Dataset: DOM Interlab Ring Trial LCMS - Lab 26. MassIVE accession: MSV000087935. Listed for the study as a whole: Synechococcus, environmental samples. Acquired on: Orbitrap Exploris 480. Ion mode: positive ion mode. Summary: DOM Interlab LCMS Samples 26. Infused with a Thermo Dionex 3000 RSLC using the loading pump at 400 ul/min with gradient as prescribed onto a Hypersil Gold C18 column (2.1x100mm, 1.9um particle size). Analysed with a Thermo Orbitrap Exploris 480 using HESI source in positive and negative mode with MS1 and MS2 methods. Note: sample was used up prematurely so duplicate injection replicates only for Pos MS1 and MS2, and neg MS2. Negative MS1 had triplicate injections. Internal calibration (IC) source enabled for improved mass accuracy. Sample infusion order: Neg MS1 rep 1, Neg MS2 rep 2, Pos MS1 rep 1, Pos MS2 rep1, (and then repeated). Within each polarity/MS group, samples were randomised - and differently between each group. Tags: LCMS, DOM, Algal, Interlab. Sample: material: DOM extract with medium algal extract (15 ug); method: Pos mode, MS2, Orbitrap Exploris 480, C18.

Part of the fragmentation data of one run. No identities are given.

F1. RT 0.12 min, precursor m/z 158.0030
  78.997/34
  97.007/113
  106.992/284
  125.002/999
  148.018/22
  158.002/104

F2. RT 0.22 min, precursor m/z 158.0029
  78.997/37
  97.008/102
  106.992/321
  125.002/999
  158.003/97

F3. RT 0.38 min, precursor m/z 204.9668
  53.050/30
  111.917/27
  147.079/30
  151.984/24
  163.112/49
  175.208/29
  202.078/999
  203.084/166

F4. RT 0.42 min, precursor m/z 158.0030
  78.997/32
  97.008/127
  106.992/389
  125.003/999
  158.003/148

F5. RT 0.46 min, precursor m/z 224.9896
  190.989/20
  191.990/137
  201.974/125
  202.078/29
  218.984/94
  219.985/999

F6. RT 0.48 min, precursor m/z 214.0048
  84.960/61
  131.906/44
  158.928/22
  162.994/26
  172.978/103
  179.969/21
  188.050/27
  190.952/66
  190.989/999
  195.994/22
  202.078/519
  203.084/115
  208.964/150
  214.005/226

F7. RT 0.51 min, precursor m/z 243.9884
  56.915/30
  72.081/42
  90.977/132
  106.951/104
  107.967/396
  130.092/28
  130.127/33
  157.843/26
  170.095/30
  188.234/31
  202.078/999
  202.971/34
  203.085/228
  206.007/27
  220.970/46
  220.982/226
  227.140/27
  238.153/30

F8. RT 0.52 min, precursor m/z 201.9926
  56.069/38
  72.081/69
  78.997/54
  82.026/61
  84.081/31
  96.962/27
  97.007/263
  112.037/108
  113.021/143
  120.024/95
  130.008/357
  143.031/999
  148.018/736
  184.058/35

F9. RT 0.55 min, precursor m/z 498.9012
  153.895/26
  202.078/999
  203.052/46
  203.084/183
  222.879/30
  277.090/37
  379.007/69
  379.121/74
  439.142/403
  441.147/56

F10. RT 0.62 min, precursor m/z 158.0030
  78.997/35
  97.008/92
  98.060/27
  106.992/293
  125.003/999
  148.018/24
  158.003/114

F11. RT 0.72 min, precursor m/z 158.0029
  97.008/114
  106.992/200
  125.003/999
  148.019/33
  158.003/94

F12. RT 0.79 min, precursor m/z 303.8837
  71.043/29
  79.976/27
  93.863/27
  95.011/29
  98.011/30
  184.835/28
  190.873/46
  202.078/999
  203.084/188
  208.883/310
  226.894/531
  239.091/27
  252.873/31
  280.868/369

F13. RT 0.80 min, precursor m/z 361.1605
  69.026/24
  200.800/24
  202.078/999
  203.086/232
  327.669/23
  335.057/26
  361.161/507

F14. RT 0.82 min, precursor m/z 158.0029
  97.008/110
  106.992/190
  125.003/999
  158.003/100

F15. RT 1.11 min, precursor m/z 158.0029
  97.008/118
  98.060/39
  106.992/186
  125.003/999
  148.019/31
  158.003/97

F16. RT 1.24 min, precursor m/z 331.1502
  50.045/7
  70.045/7
  111.044/9
  168.967/8
  202.078/267
  203.085/57
  209.092/9
  225.087/8
  256.105/77
  257.113/68
  261.207/7
  272.136/17
  280.105/7
  284.099/17
  285.108/35
  295.128/17
  313.139/17
  316.126/210
  331.150/999

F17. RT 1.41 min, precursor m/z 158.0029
  97.008/111
  106.992/179
  125.003/999
  148.018/23
  158.003/92

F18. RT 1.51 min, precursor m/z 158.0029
  97.008/111
  106.992/193
  125.002/999
  148.018/32
  158.003/86

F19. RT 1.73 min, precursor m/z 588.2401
  146.059/31
  168.066/34
  202.078/990
  203.084/185
  224.010/28
  246.097/48
  293.113/503
  329.134/53
  343.150/103
  361.162/65
  488.224/46
  570.230/158
  588.240/999

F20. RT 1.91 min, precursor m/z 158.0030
  97.008/114
  106.992/182
  125.003/999
  126.091/30
  148.019/49
  158.003/90

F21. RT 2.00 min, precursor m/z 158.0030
  78.997/31
  97.008/104
  106.992/306
  125.003/999
  148.018/36
  158.003/95

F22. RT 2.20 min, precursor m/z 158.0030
  78.997/26
  97.008/94
  106.992/329
  125.002/999
  148.018/38
  158.003/86

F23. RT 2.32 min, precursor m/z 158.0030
  78.997/31
  81.070/23
  84.044/148
  97.008/107
  106.992/289
  125.002/999
  148.018/44
  158.003/102

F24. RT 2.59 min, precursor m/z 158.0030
  78.997/34
  97.008/110
  98.060/61
  106.992/295
  116.107/46
  125.003/999
  130.065/31
  148.019/62
  158.002/90

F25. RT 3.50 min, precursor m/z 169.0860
  43.018/94
  55.018/20
  67.054/34
  69.033/73
  69.070/35
  79.054/34
  81.070/164
  85.065/27
  91.054/37
  95.049/192
  95.085/69
  97.065/100
  99.080/54
  105.070/31
  107.086/23
  109.028/27
  109.065/782
  109.101/27
  111.044/353
  113.060/34
  123.044/40
  123.080/425
  123.117/38
  125.060/20
  125.096/21
  127.039/28
  127.075/266
  137.023/41
  137.060/44
  141.054/119
  141.070/37
  141.091/68
  151.039/24
  151.075/206
  154.078/33
  169.086/999

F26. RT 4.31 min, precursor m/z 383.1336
  151.075/85
  189.091/107
  201.091/85
  202.078/999
  203.084/167
  203.107/85
  215.107/97
  217.086/137
  227.071/88
  227.107/85
  231.102/133
  235.097/88
  241.086/85
  245.081/132
  245.118/99
  259.096/183
  259.133/82
  261.112/84
  273.112/111
  277.106/153
  287.090/111
  291.123/88
  301.107/84
  305.101/204
  315.086/88
  319.117/191
  323.110/161
  333.098/93
  337.125/152
  347.111/126
  347.148/94
  351.109/129
  351.157/161
  365.125/210
  365.165/141
  383.128/517

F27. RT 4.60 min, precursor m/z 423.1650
  202.078/999
  203.084/187
  239.106/131
  243.102/120
  255.101/157
  257.117/108
  267.102/101
  271.097/101
  285.112/156
  289.107/109
  299.091/152
  299.127/256
  303.123/106
  313.106/142
  313.144/120
  317.139/114
  327.123/181
  331.118/186
  341.137/131
  345.098/188
  345.134/265
  359.110/141
  359.147/225
  363.114/126
  363.148/150
  373.096/106
  373.128/182
  377.124/223
  377.162/171
  387.108/128
  387.146/180
  391.114/262
  391.147/256
  405.119/204
  405.157/429
  423.169/980

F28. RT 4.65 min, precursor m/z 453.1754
  202.078/999
  203.084/211
  227.106/96
  241.122/100
  257.117/110
  269.117/104
  283.097/111
  285.113/102
  287.091/140
  297.112/105
  311.128/124
  315.087/102
  315.122/147
  329.102/158
  329.138/192
  343.118/106
  347.114/97
  357.099/112
  357.133/225
  361.127/143
  371.114/119
  375.108/189
  375.142/204
  379.141/118
  385.129/128
  389.127/120
  393.116/142
  403.102/154
  403.140/205
  407.136/148
  417.155/171
  421.114/192
  421.158/325
  435.129/195
  435.169/253
  453.178/799

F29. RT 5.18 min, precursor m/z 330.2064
  69.033/29
  91.054/14
  101.060/12
  104.071/21
  107.085/13
  113.060/13
  123.081/12
  175.075/13
  198.076/16
  202.078/429
  202.144/58
  203.084/90
  224.091/21
  224.116/15
  224.128/15
  235.096/23
  238.107/14
  253.106/14
  256.105/12
  266.102/28
  267.122/17
  270.119/20
  270.136/14
  272.186/16
  277.144/18
  284.099/14
  284.134/12
  286.216/25
  295.118/34
  295.154/14
  298.073/12
  298.129/106
  298.201/18
  312.093/14
  313.127/25
  330.206/999

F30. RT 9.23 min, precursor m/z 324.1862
  83.086/35
  107.085/28
  109.101/40
  123.080/34
  125.096/37
  133.101/34
  155.031/37
  195.906/27
  202.078/999
  203.084/154
  247.132/39
  274.188/33
  292.198/96
  292.227/159
  293.339/30
  306.214/75
  324.186/986

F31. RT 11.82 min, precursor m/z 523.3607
  69.070/42
  109.101/62
  120.920/37
  123.080/47
  165.080/39
  202.078/999
  203.082/176
  211.094/51
  237.111/39
  277.141/48
  351.177/51
  365.193/42
  523.361/758

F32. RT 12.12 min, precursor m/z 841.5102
  142.110/27
  164.166/29
  194.138/25
  202.078/736
  203.083/101
  206.906/25
  210.019/31
  210.117/25
  212.983/26
  226.863/26
  230.993/38
  271.175/29
  313.275/30
  344.836/29
  353.266/55
  377.267/142
  470.261/30
  569.546/27
  603.280/73
  615.447/27
  615.496/999
  643.289/28
  841.510/323

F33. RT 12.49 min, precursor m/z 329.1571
  76.934/30
  88.079/34
  95.086/40
  113.060/32
  123.042/102
  137.057/87
  138.065/33
  181.083/44
  183.063/136
  197.078/74
  202.078/999
  203.081/141
  255.120/208
  329.157/749

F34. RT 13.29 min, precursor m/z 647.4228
  71.936/56
  83.968/14
  84.000/16
  109.101/21
  110.039/17
  128.967/18
  131.989/15
  137.057/16
  147.117/18
  185.812/15
  202.078/447
  203.081/82
  261.948/14
  282.818/16
  423.173/116
  479.235/170
  479.277/23
  535.297/408
  536.490/17
  591.359/344
  647.422/999

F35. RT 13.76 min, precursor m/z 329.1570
  55.042/23
  64.016/28
  80.023/31
  93.032/23
  95.047/46
  97.065/37
  109.101/35
  113.060/56
  123.042/88
  125.021/28
  137.057/79
  138.065/51
  145.156/26
  181.083/60
  183.063/109
  197.078/79
  202.078/999
  203.081/115
  255.120/267
  258.278/23
  329.156/785

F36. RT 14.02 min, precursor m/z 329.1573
  80.023/37
  95.086/28
  107.967/49
  123.042/81
  134.158/28
  137.058/96
  138.066/43
  165.052/43
  181.084/78
  183.054/30
  183.063/149
  197.079/113
  202.078/999
  203.082/162
  255.120/244
  326.235/28
  329.156/821

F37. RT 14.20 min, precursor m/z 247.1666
  106.847/33
  113.964/60
  118.919/32
  121.102/39
  124.087/668
  139.988/36
  146.981/34
  155.975/43
  159.117/39
  178.990/52
  201.128/36
  202.078/999
  203.082/169
  205.246/35
  206.917/42
  208.883/101
  223.931/80
  224.927/353
  226.893/248
  247.168/120

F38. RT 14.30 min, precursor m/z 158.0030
  78.997/43
  97.008/115
  106.992/339
  125.003/999
  130.008/81
  148.019/225
  158.003/128

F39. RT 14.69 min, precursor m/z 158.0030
  78.997/21
  97.008/127
  102.091/24
  106.992/188
  125.002/999
  130.008/36
  148.018/110
  158.003/88

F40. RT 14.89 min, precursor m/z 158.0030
  97.008/118
  102.091/23
  106.992/185
  125.002/999
  148.019/63
  158.003/88
